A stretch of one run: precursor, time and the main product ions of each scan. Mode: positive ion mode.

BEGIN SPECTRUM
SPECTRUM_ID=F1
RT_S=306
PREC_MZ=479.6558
m/z,Intensity
77.036,526
86.059,590
91.054,896
93.068,630
98.985,1000
105.069,872
107.085,561
109.063,573
115.055,647
119.085,837
121.052,517
121.063,631
121.101,512
123.081,514
128.061,660
131.084,550
133.099,580
135.082,485
145.101,542
161.095,577
173.097,580
179.118,539
END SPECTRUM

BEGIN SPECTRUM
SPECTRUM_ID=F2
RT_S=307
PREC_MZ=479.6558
m/z,Intensity
69.033,492
77.039,496
91.054,1000
93.068,702
98.985,802
99.043,643
105.069,933
107.085,515
109.063,583
115.055,692
119.085,737
121.052,520
121.063,650
123.081,545
128.061,822
131.084,517
133.099,644
145.101,628
159.117,455
161.095,535
179.118,559
205.133,498
END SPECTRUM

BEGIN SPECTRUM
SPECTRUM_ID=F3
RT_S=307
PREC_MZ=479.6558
m/z,Intensity
69.033,540
79.053,554
91.054,1000
93.068,705
98.985,578
99.043,610
105.069,945
107.085,766
109.063,529
115.055,720
119.085,733
121.052,734
121.063,641
123.081,569
128.061,657
133.099,526
135.082,591
145.101,642
161.095,612
165.092,531
175.114,557
179.118,659
END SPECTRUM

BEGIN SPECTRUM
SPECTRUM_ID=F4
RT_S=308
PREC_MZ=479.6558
m/z,Intensity
81.070,476
86.059,598
91.054,960
93.068,690
99.043,664
105.069,1000
107.085,573
109.063,526
115.055,582
119.085,720
121.052,602
121.063,602
123.081,635
128.061,692
133.099,577
135.082,491
145.101,560
149.094,535
161.095,617
173.097,497
179.118,581
421.218,517
END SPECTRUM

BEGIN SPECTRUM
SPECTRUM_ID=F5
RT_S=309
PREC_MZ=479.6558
m/z,Intensity
79.053,519
81.070,558
91.054,1000
93.068,646
99.043,599
105.069,935
107.085,632
109.063,683
115.055,747
119.085,781
121.052,632
121.063,744
123.081,724
128.061,705
131.084,497
133.099,704
135.082,531
145.101,585
157.099,507
161.095,493
173.097,504
421.218,717
END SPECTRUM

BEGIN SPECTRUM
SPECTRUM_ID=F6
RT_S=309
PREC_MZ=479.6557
m/z,Intensity
79.053,467
86.059,494
91.054,1000
93.068,613
99.043,595
105.069,945
107.085,755
109.063,474
115.055,617
119.085,663
121.052,558
121.063,578
123.081,535
128.061,605
131.084,475
133.099,531
135.082,509
145.101,562
159.117,482
161.095,508
179.118,446
421.218,734
END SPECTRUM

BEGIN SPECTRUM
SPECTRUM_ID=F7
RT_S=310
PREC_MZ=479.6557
m/z,Intensity
79.053,567
91.054,1000
93.068,779
99.043,597
105.069,936
107.085,678
109.063,696
115.055,780
119.085,831
121.052,593
121.063,557
123.081,649
128.061,746
131.084,580
133.099,558
145.101,681
159.117,546
161.095,565
173.097,527
175.114,599
179.118,590
421.218,805
END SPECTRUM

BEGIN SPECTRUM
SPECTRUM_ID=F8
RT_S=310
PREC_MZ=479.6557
m/z,Intensity
79.053,525
81.070,509
86.059,633
91.054,1000
93.068,773
99.043,484
105.069,900
107.085,651
109.063,594
115.055,671
119.085,863
121.052,681
121.063,592
123.081,642
128.061,707
133.099,565
135.082,608
145.101,616
159.117,504
161.095,572
179.118,481
421.218,781
END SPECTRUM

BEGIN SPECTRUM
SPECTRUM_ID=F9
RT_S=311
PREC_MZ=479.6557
m/z,Intensity
77.036,427
79.053,500
86.059,567
91.054,1000
93.068,643
99.043,530
105.069,872
107.085,577
109.063,460
115.055,651
119.085,669
121.052,554
121.063,639
123.081,559
128.061,627
133.099,508
135.082,461
145.101,509
159.117,508
161.095,474
173.097,428
421.218,687
END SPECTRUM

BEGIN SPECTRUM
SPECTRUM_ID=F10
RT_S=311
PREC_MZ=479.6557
m/z,Intensity
69.033,478
91.054,1000
93.068,786
99.043,696
105.069,835
107.085,691
109.063,627
115.055,626
119.085,671
121.052,663
121.063,739
123.081,604
128.061,707
131.084,541
133.099,572
135.082,498
145.101,630
161.095,637
175.114,469
177.092,460
187.111,510
421.218,871
END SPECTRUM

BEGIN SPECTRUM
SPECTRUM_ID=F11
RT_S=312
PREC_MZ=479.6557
m/z,Intensity
79.053,576
86.059,599
91.054,961
93.068,864
99.043,798
105.069,973
107.085,750
109.063,729
115.055,811
119.085,1000
121.052,648
121.063,658
123.081,682
128.061,705
133.099,753
135.082,550
145.101,671
157.099,565
175.109,551
179.118,527
217.122,558
421.218,924
END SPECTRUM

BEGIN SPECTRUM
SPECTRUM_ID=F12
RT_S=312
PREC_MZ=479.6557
m/z,Intensity
86.059,515
91.054,930
93.068,701
95.084,499
99.043,617
105.069,853
107.085,682
109.063,523
115.055,538
119.085,659
121.052,533
121.063,577
123.081,523
128.061,606
133.099,502
135.082,534
145.101,500
157.099,459
159.117,539
179.118,510
181.086,481
421.218,1000
END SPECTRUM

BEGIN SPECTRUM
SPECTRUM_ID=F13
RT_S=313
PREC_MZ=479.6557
m/z,Intensity
79.053,541
86.059,519
91.054,1000
93.068,709
99.043,545
105.069,809
107.085,560
109.063,504
112.895,455
115.055,526
119.085,723
121.052,629
121.063,616
123.081,759
128.061,607
131.084,505
133.099,516
145.101,576
149.094,491
159.117,458
161.095,564
421.218,980
END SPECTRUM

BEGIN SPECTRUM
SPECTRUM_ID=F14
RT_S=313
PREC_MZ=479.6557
m/z,Intensity
79.053,471
86.059,471
91.054,779
93.068,572
99.043,498
105.069,652
107.085,463
109.063,462
115.055,519
119.085,613
121.048,405
121.063,535
123.081,452
128.061,542
131.084,418
133.099,479
135.082,469
145.101,461
149.094,374
161.095,406
187.111,383
421.218,1000
END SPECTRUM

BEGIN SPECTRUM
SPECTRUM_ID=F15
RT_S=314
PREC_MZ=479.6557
m/z,Intensity
69.033,371
79.053,437
86.059,557
91.054,735
93.068,550
99.043,546
105.069,753
107.085,472
109.063,480
115.055,549
119.085,583
121.052,448
121.063,514
123.081,488
128.061,678
131.084,408
133.099,515
135.082,449
145.101,507
149.094,433
161.095,498
421.218,1000
END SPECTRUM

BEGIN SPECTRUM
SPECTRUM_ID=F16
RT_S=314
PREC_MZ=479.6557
m/z,Intensity
79.053,345
86.059,370
91.054,679
93.068,505
99.043,416
105.069,625
107.085,436
109.063,378
115.055,434
119.085,497
121.052,403
121.063,476
123.081,385
128.061,460
131.084,328
133.087,353
133.099,380
135.082,346
145.101,361
161.095,397
173.097,396
421.218,1000
END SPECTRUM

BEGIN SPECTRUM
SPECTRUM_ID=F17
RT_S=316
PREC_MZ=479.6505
m/z,Intensity
79.053,378
86.059,520
91.054,665
93.068,561
95.084,382
99.043,420
105.069,630
107.085,451
112.895,345
115.055,458
119.085,542
121.052,366
121.063,458
123.081,418
128.061,381
133.087,356
133.099,389
135.082,380
145.101,414
161.095,388
273.148,372
421.218,1000
END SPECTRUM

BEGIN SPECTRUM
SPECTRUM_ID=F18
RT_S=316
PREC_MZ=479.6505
m/z,Intensity
77.036,448
86.059,541
91.054,729
93.068,561
95.084,508
105.069,653
107.085,540
115.055,516
119.085,578
121.052,523
121.063,521
123.081,569
128.061,548
133.099,483
135.082,421
145.101,551
154.123,897
159.117,440
161.095,435
173.097,431
273.148,429
421.218,1000
END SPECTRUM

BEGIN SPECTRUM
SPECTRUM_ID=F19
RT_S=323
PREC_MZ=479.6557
m/z,Intensity
86.059,391
91.054,706
93.068,412
95.084,640
99.043,378
105.069,574
107.085,396
109.063,428
115.055,488
119.085,591
121.052,405
121.063,417
123.081,416
128.061,529
131.084,411
133.099,365
145.101,477
149.094,363
154.123,1000
161.095,386
179.118,439
421.218,361
END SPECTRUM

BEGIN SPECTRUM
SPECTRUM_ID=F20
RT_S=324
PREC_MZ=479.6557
m/z,Intensity
91.054,953
93.068,611
95.084,595
99.043,546
105.069,929
107.085,491
109.063,493
115.055,531
119.085,666
121.052,477
121.063,475
121.101,429
123.081,530
128.061,625
131.084,475
133.099,505
135.082,446
145.101,544
154.123,1000
161.095,588
179.118,489
453.344,459
END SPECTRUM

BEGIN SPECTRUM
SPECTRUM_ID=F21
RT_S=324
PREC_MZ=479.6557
m/z,Intensity
69.033,547
86.059,462
91.054,1000
93.068,597
95.084,698
99.043,576
105.069,872
107.085,580
109.063,533
115.055,611
119.085,680
121.063,603
123.081,651
128.061,668
131.084,463
133.099,535
145.101,573
154.123,677
159.117,477
161.095,520
179.104,574
453.344,537
END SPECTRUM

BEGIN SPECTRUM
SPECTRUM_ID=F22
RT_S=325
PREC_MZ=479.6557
m/z,Intensity
86.059,489
91.054,1000
93.068,585
95.084,572
99.043,504
105.069,828
107.085,541
115.055,597
119.085,605
121.052,564
121.063,622
123.081,646
128.061,659
131.084,480
133.099,547
145.101,678
154.123,500
159.117,474
161.095,565
179.109,667
179.118,521
453.344,565
END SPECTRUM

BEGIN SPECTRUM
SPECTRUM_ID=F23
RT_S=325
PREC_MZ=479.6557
m/z,Intensity
91.054,1000
93.068,586
95.084,561
99.043,452
105.069,879
107.085,521
109.063,556
115.055,608
119.085,614
121.052,488
121.063,560
123.081,527
128.061,623
133.099,516
135.082,481
145.101,553
159.117,504
161.095,562
179.109,641
179.118,450
421.218,455
453.344,528
END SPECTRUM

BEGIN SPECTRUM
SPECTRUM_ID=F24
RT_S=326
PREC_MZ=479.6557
m/z,Intensity
86.059,463
91.054,1000
93.068,707
99.043,583
105.069,874
107.085,546
109.063,574
115.055,648
119.085,792
121.052,544
121.063,593
123.081,601
128.061,770
131.084,537
133.099,521
135.082,553
145.101,621
157.099,516
159.117,500
161.095,570
179.109,838
421.218,491
END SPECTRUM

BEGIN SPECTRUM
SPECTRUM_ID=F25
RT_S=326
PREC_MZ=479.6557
m/z,Intensity
79.053,441
86.059,429
91.054,1000
93.068,655
95.084,445
99.043,507
105.069,613
107.085,530
109.063,467
115.055,575
119.085,751
121.052,463
121.063,540
123.081,540
128.061,611
131.084,449
133.099,543
135.082,416
145.101,586
159.117,418
161.095,568
179.109,713
END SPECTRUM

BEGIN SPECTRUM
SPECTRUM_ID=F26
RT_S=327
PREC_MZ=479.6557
m/z,Intensity
69.033,446
79.053,512
88.076,537
91.054,1000
93.068,741
95.084,494
99.043,533
105.069,660
107.085,544
109.063,509
115.055,688
119.085,773
121.052,512
121.063,555
123.081,524
128.061,672
131.084,507
133.099,532
145.101,467
159.117,444
161.095,496
179.109,670
END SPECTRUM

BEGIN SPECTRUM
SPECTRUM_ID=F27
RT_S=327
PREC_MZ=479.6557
m/z,Intensity
79.053,450
88.076,523
91.054,1000
93.068,678
95.084,449
99.043,458
105.069,794
107.085,521
109.063,466
115.055,625
119.085,703
121.052,493
121.063,614
123.081,675
128.061,664
131.084,536
133.099,508
145.101,595
159.117,479
161.095,456
179.109,615
179.118,446
END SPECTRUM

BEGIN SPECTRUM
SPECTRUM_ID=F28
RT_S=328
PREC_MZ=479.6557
m/z,Intensity
79.053,471
86.059,501
91.054,1000
93.068,635
99.043,507
105.069,919
107.085,579
115.055,680
119.085,755
121.052,572
121.063,549
121.101,467
123.081,636
128.061,678
131.084,493
133.099,548
135.082,490
145.101,499
157.099,485
159.117,488
161.095,598
179.109,530
END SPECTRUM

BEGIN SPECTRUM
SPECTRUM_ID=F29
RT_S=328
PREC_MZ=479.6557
m/z,Intensity
86.059,553
91.054,871
93.068,702
99.043,680
105.069,1000
107.085,547
115.055,767
119.085,740
121.052,576
121.063,585
121.101,543
123.081,670
128.061,719
131.084,508
133.099,763
135.082,598
145.101,631
161.095,646
175.109,519
179.109,673
179.118,536
187.111,556
END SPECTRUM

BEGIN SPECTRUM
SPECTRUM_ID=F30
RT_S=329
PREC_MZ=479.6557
m/z,Intensity
79.053,497
86.059,553
91.054,1000
93.068,628
95.084,473
99.043,593
105.069,912
107.085,603
109.063,528
115.055,709
119.085,725
121.052,542
121.063,569
123.081,551
128.061,592
133.099,611
135.082,496
145.101,514
157.099,513
159.117,460
161.095,534
173.097,487
END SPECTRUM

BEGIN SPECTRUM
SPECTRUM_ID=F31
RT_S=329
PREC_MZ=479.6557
m/z,Intensity
79.053,543
81.070,506
86.059,521
91.054,1000
93.068,760
95.084,518
99.043,759
105.069,990
107.085,610
115.055,707
119.085,684
121.052,754
121.063,726
123.081,668
128.061,885
133.099,625
135.082,536
145.101,570
157.099,535
161.095,558
173.097,569
205.123,491
END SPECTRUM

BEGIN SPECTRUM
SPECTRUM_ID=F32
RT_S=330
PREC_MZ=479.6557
m/z,Intensity
69.033,538
79.053,566
86.059,622
89.058,549
91.054,1000
93.068,763
99.043,552
105.069,761
107.085,600
109.063,526
115.055,701
119.085,734
121.052,667
121.063,610
123.081,640
128.061,811
133.099,649
135.082,535
143.083,510
145.101,586
157.099,539
187.111,508
END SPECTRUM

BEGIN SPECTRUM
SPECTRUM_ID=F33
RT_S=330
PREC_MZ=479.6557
m/z,Intensity
77.039,567
86.059,650
91.054,1000
93.068,645
95.084,555
99.043,586
105.069,941
107.085,684
109.063,554
115.055,677
119.085,671
121.052,808
121.063,751
121.101,635
123.081,686
128.061,876
131.084,562
133.099,561
135.082,591
145.101,606
149.094,583
161.095,663
END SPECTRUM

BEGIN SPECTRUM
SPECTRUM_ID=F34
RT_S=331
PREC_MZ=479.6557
m/z,Intensity
79.053,458
86.059,486
91.054,1000
93.068,593
95.084,465
99.043,598
105.069,921
107.085,708
109.066,465
115.055,646
119.085,730
121.052,667
121.063,534
121.101,493
123.081,535
128.061,688
133.099,474
145.101,630
149.098,516
157.099,534
161.095,485
347.184,469
END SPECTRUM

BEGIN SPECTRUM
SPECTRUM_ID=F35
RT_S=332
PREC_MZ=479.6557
m/z,Intensity
79.053,538
86.059,543
91.054,981
93.068,698
99.043,671
105.069,1000
107.085,635
109.063,563
115.055,739
119.085,762
121.052,604
121.063,615
123.081,700
128.061,696
131.084,605
133.099,570
135.082,528
145.101,636
161.095,673
175.109,559
191.106,518
347.184,612
END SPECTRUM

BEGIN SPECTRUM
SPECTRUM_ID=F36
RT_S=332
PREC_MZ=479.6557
m/z,Intensity
79.053,586
86.059,588
91.054,1000
93.068,625
95.084,558
99.043,577
105.069,998
107.085,750
109.063,576
115.055,781
119.085,682
121.052,690
121.063,631
123.081,641
128.061,813
131.084,551
133.099,544
135.082,541
145.101,590
159.117,640
161.095,635
347.184,638
END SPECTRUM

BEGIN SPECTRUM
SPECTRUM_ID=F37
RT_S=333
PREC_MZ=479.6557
m/z,Intensity
69.033,448
77.036,435
86.059,516
91.054,1000
93.068,537
99.043,571
105.069,713
107.085,528
109.063,492
112.895,459
115.055,595
119.085,646
121.052,565
121.063,577
123.081,502
128.061,634
131.084,429
133.099,455
135.082,443
145.101,601
161.095,453
347.184,520
END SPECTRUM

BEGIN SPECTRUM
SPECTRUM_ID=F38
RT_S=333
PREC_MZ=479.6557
m/z,Intensity
86.059,616
91.054,1000
93.068,742
95.084,560
99.043,681
105.069,994
107.085,524
115.055,618
119.085,816
121.052,685
121.063,624
123.081,707
128.061,739
131.084,608
133.099,634
135.082,625
145.101,723
159.117,599
161.095,614
173.097,559
187.111,611
347.184,782
END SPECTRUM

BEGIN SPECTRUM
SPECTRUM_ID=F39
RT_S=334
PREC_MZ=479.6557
m/z,Intensity
77.036,545
86.059,667
91.054,1000
93.068,722
95.084,522
99.043,539
105.069,912
107.085,649
109.063,582
115.055,798
119.085,645
121.052,688
121.063,660
123.081,612
128.061,692
135.082,539
143.083,531
145.101,516
149.094,539
157.099,502
179.118,583
347.184,717
END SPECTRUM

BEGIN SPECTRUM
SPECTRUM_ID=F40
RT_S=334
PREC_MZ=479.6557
m/z,Intensity
72.045,504
86.059,538
91.054,1000
93.068,669
99.043,613
105.069,743
107.085,592
109.063,544
112.895,479
115.055,702
119.085,662
121.052,590
121.063,644
121.101,505
123.081,625
128.061,762
133.099,504
135.082,543
145.101,657
149.094,462
161.095,467
347.184,816
END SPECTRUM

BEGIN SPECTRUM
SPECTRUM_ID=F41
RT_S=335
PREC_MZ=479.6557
m/z,Intensity
72.045,674
79.053,623
86.059,690
91.054,1000
93.068,714
99.043,682
105.069,905
107.085,667
115.055,691
119.085,685
121.052,690
121.063,812
123.081,799
128.061,993
133.099,631
135.082,611
143.083,571
145.101,714
161.095,605
179.118,583
331.210,621
347.184,809
END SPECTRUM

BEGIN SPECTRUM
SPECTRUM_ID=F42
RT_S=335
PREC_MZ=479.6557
m/z,Intensity
72.045,828
77.036,478
86.059,555
91.054,1000
93.068,624
99.043,618
105.069,756
107.085,603
109.063,535
115.055,674
119.085,755
121.052,629
121.063,574
123.081,685
128.061,687
133.099,559
145.101,509
157.099,492
161.095,530
191.106,482
331.210,497
347.184,894
END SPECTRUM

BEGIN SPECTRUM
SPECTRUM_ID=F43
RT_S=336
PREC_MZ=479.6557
m/z,Intensity
72.045,657
79.053,439
91.054,1000
93.068,608
99.043,482
105.069,693
107.085,544
109.066,528
115.055,672
119.085,641
121.052,509
121.063,557
123.081,577
128.061,607
131.084,482
133.099,512
145.101,550
159.117,429
161.095,447
179.118,451
331.210,538
347.184,738
END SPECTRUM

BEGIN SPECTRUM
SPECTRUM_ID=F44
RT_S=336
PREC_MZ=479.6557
m/z,Intensity
72.045,1000
77.039,565
86.059,532
91.054,960
93.068,718
99.043,561
105.069,915
107.085,645
109.063,580
115.055,708
119.085,787
121.052,680
121.063,727
123.081,624
128.061,720
133.099,499
135.082,574
145.101,857
159.117,513
161.095,647
331.210,542
347.184,888
END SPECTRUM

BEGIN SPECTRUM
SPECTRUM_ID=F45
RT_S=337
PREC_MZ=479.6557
m/z,Intensity
72.045,698
79.053,471
91.054,1000
93.068,643
99.043,562
105.069,853
107.085,509
109.063,500
115.055,615
119.085,771
121.052,503
121.063,674
123.081,626
128.061,703
131.084,520
135.082,560
145.101,626
159.117,556
161.095,584
191.106,499
331.210,580
347.184,868
END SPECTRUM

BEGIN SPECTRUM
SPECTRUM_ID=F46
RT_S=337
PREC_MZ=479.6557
m/z,Intensity
72.045,682
86.059,533
91.054,974
93.068,800
99.043,626
105.069,917
109.063,517
115.055,801
119.085,815
121.052,650
121.063,536
123.081,574
128.061,706
133.099,526
135.082,531
137.095,534
145.101,583
149.094,521
161.095,668
173.097,570
331.210,592
347.184,1000
END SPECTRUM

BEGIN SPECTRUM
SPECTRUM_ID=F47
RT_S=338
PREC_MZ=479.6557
m/z,Intensity
86.059,530
91.054,1000
93.068,625
95.084,508
99.043,541
105.069,945
107.085,667
109.063,518
115.055,766
119.085,745
121.052,647
121.063,600
121.101,525
123.081,644
128.061,685
131.084,524
133.099,556
145.101,649
149.094,554
159.117,577
161.095,563
347.184,833
END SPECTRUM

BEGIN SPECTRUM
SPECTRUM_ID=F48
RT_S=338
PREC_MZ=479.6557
m/z,Intensity
86.059,518
91.054,1000
93.068,690
99.043,512
105.069,897
107.085,648
109.063,506
115.055,692
119.085,830
121.052,719
121.063,632
121.101,536
123.081,661
128.061,747
133.099,554
135.082,545
145.101,634
157.099,507
161.095,505
173.097,489
179.118,526
347.184,662
END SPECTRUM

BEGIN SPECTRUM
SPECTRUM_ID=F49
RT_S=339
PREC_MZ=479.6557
m/z,Intensity
79.053,511
86.059,550
91.054,1000
93.068,626
105.069,775
107.085,611
109.063,606
115.055,615
119.085,821
121.052,626
121.063,516
123.081,682
128.061,735
131.084,530
133.099,509
145.101,740
149.094,513
161.095,606
179.118,523
187.111,505
347.184,583
419.148,490
END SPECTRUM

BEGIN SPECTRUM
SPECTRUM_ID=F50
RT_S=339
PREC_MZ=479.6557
m/z,Intensity
69.033,560
79.053,619
86.059,783
91.054,1000
93.068,805
99.043,656
105.069,921
107.085,604
109.063,610
115.055,719
119.085,876
121.052,645
121.063,658
123.081,671
128.061,784
133.099,631
135.082,631
145.101,698
149.094,573
159.117,570
347.184,685
403.153,617
END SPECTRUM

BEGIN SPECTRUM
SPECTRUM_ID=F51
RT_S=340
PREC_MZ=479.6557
m/z,Intensity
69.033,519
77.039,562
79.053,524
91.054,1000
93.068,672
105.069,917
107.085,742
109.063,549
115.055,645
119.085,832
121.052,666
121.063,620
123.081,636
128.061,688
131.084,492
133.099,493
135.082,516
142.121,891
145.101,542
159.117,516
179.118,505
403.153,655
END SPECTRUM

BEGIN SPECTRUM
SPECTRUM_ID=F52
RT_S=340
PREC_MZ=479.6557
m/z,Intensity
83.085,490
86.059,462
91.054,715
93.068,555
99.043,474
105.069,695
107.085,523
109.063,384
115.055,627
119.085,620
121.052,489
121.063,549
123.081,517
128.061,598
133.099,510
142.121,1000
145.101,495
159.117,441
161.095,375
173.097,438
215.068,392
403.153,495
END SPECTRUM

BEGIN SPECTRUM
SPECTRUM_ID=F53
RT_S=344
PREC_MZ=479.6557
m/z,Intensity
83.085,383
86.059,451
91.054,568
93.068,509
105.069,523
107.085,492
109.063,366
115.055,635
119.085,521
121.052,461
121.063,426
123.081,397
128.061,486
131.084,360
133.099,366
135.082,415
136.076,558
142.121,1000
145.101,396
159.117,391
187.073,409
215.073,672
END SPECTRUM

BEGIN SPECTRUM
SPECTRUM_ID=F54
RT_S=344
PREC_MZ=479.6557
m/z,Intensity
79.053,500
86.059,589
91.054,988
93.068,677
99.043,540
105.069,834
107.085,727
115.055,704
119.085,746
121.052,574
121.063,548
123.081,542
128.061,958
136.076,657
142.121,1000
143.083,546
145.101,679
157.099,514
161.095,574
173.097,569
187.111,507
215.068,862
END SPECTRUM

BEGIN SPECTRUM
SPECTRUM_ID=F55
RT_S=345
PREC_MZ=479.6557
m/z,Intensity
79.053,511
81.070,497
86.059,634
91.054,1000
93.068,677
99.043,531
105.069,906
109.063,500
115.055,729
119.085,852
121.052,570
121.063,560
121.101,519
123.081,671
128.061,649
131.084,544
133.099,544
136.076,549
142.121,613
145.101,562
215.068,719
463.168,658
END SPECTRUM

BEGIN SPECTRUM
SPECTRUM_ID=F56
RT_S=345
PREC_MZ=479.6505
m/z,Intensity
86.059,590
91.054,1000
93.068,581
99.043,618
105.069,936
107.085,594
115.055,732
119.085,847
121.063,586
121.101,534
123.081,633
128.061,755
133.099,524
135.082,550
136.076,534
145.101,610
157.099,525
159.117,567
161.095,555
173.097,544
215.068,598
463.176,924
END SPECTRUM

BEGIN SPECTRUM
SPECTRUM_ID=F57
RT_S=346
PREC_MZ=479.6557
m/z,Intensity
69.033,567
79.053,627
86.059,627
91.054,821
93.068,757
99.043,607
105.069,944
107.085,794
109.063,689
115.055,653
119.085,729
121.052,710
121.063,659
121.101,587
123.081,728
128.061,918
131.084,545
133.099,561
145.101,629
159.117,582
179.118,546
463.176,1000
END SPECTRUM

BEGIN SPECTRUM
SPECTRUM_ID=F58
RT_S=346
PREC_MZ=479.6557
m/z,Intensity
86.059,614
91.054,1000
93.068,597
95.084,527
99.043,500
105.069,873
109.063,629
115.055,762
119.085,772
121.052,613
121.063,708
123.081,498
128.061,768
131.084,515
133.099,552
145.101,602
159.117,538
161.095,547
173.097,564
179.118,525
205.133,533
463.176,929
END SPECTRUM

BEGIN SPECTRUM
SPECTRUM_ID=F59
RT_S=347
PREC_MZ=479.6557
m/z,Intensity
69.033,540
86.059,584
91.054,1000
93.068,814
99.043,527
105.069,854
107.085,710
115.055,773
119.085,833
121.052,557
121.063,537
121.101,629
123.081,687
128.061,690
131.084,677
133.099,580
145.101,661
147.115,520
159.117,573
161.095,630
173.097,555
463.176,910
END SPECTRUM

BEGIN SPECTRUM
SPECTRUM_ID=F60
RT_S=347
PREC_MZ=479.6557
m/z,Intensity
69.033,490
86.059,600
91.054,985
93.068,698
99.043,556
105.069,1000
107.085,599
112.895,517
115.055,722
119.085,677
121.052,674
121.063,617
123.081,665
128.061,635
131.084,564
133.099,634
135.082,617
145.101,670
159.117,513
161.095,514
205.133,491
463.176,640
END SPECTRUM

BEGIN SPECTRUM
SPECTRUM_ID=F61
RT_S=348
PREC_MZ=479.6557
m/z,Intensity
79.053,507
86.059,591
91.054,1000
93.068,780
99.043,494
105.069,752
107.085,511
109.063,601
115.055,610
119.085,707
121.052,573
121.063,638
123.081,623
128.061,652
131.084,464
133.099,598
135.082,463
145.101,562
159.117,528
161.095,538
187.111,463
463.168,512
END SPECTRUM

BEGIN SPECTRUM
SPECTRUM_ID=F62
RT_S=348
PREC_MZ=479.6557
m/z,Intensity
79.053,546
86.059,649
91.054,999
93.068,656
95.084,539
99.043,646
105.069,1000
107.085,624
109.063,686
115.055,825
119.085,854
121.052,683
121.063,615
123.081,696
128.061,835
133.099,607
145.101,683
159.117,634
161.095,624
179.118,532
191.106,528
430.209,565
END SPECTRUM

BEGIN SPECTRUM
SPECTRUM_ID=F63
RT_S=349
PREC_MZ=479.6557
m/z,Intensity
79.053,529
86.059,463
91.054,1000
93.068,603
105.069,940
107.085,514
109.063,545
115.052,737
119.085,752
121.052,608
121.063,537
123.081,543
128.061,679
131.084,665
133.099,457
135.082,523
145.101,661
161.095,522
163.112,461
165.092,479
173.097,484
430.209,462
END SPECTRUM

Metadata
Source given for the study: Water
Study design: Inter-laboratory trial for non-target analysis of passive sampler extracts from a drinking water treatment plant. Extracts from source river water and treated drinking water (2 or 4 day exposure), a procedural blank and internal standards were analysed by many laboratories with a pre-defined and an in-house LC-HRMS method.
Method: in-house method, reversed-phase LC-HRMS
Material: drinking water passive sampler extract
